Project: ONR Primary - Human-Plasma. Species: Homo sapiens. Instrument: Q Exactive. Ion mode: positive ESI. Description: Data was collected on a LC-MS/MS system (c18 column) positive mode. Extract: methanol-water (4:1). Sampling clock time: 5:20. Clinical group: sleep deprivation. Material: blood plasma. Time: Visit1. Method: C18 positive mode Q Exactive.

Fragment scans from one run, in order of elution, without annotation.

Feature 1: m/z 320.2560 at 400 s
strong (>30%): 320.2566
medium (5-30%): 80.9479
weak (<5%): 58.9361 104.8496

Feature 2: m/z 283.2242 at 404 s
strong (>30%): 283.2239
medium (5-30%): 71.9224 93.0704 95.0852 227.0833 240.7772

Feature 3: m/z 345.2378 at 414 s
strong (>30%): 112.0992 345.2384
medium (5-30%): 50.6807 64.8551 82.6803 251.3432 302.0187

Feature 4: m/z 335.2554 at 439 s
strong (>30%): 335.2555
medium (5-30%): 69.0701 81.0699 83.0858 92.0272 181.8064 307.2038 309.1747 318.0879

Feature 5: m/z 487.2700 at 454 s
strong (>30%): 57.0703 263.0470 319.1084 375.1719 451.3029
medium (5-30%): 205.2531 431.2354

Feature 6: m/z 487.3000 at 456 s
strong (>30%): 263.0466 319.1086 375.1720
medium (5-30%): 57.0704 376.1746 431.2307 451.3005

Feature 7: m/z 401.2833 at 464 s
strong (>30%): 311.2939 312.2989
medium (5-30%): 55.0548 255.8784 263.7917 298.2729 356.8821 401.2839

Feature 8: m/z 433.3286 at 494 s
strong (>30%): 329.1771 347.1878 433.3277
medium (5-30%): 307.1338 309.1505 311.1669 327.1624 352.1925
weak (<5%): 328.1809 370.2007

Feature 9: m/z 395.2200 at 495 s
strong (>30%): 116.9719 116.9846 158.9947 173.0104 174.9900 177.0051 189.0052 313.1663 330.1798 331.1774 349.1872
medium (5-30%): 131.0002 143.0000 145.0155 181.0514 185.0104 187.0260 191.0209 199.0262 203.0209 209.0833 348.1913

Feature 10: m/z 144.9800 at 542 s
strong (>30%): 121.9660
medium (5-30%): 62.9294 103.9554
weak (<5%): 144.9817

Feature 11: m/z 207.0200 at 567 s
strong (>30%): 115.9640 133.9745
medium (5-30%): 165.1132 184.0014
weak (<5%): 165.9908 166.0973

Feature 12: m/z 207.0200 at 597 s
strong (>30%): 115.9640 133.9745
medium (5-30%): 165.9912 184.0013
weak (<5%): 116.9718 156.9907

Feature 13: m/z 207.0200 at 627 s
strong (>30%): 115.9640 133.9746
medium (5-30%): 116.9719 165.9911 184.0017

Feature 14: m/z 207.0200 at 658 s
strong (>30%): 115.9640 133.9745
medium (5-30%): 116.9717 156.9905 165.9907 184.0015

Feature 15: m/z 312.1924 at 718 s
strong (>30%): 84.9597 192.9104 248.9002 266.9108
medium (5-30%): 102.9702 174.9001 189.1139 210.9211 220.9055 230.1408 230.8900 238.9153 254.1395 312.1923
weak (<5%): 124.0866 148.0872 172.0863 213.1131 237.9082 247.9041 265.9132 271.1664

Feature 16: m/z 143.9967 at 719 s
strong (>30%): 79.0180 84.9597 88.0231 121.9660 122.0191
medium (5-30%): 56.9652 60.9580 62.9294 70.0128 97.0075 102.9702 103.9555 120.0234 120.9649 120.9805
weak (<5%): 61.9282 81.0144 97.0285 116.9719

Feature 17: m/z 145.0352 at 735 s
strong (>30%): 122.0191
medium (5-30%): 84.9597 97.0075 121.9661
weak (<5%): 62.9294
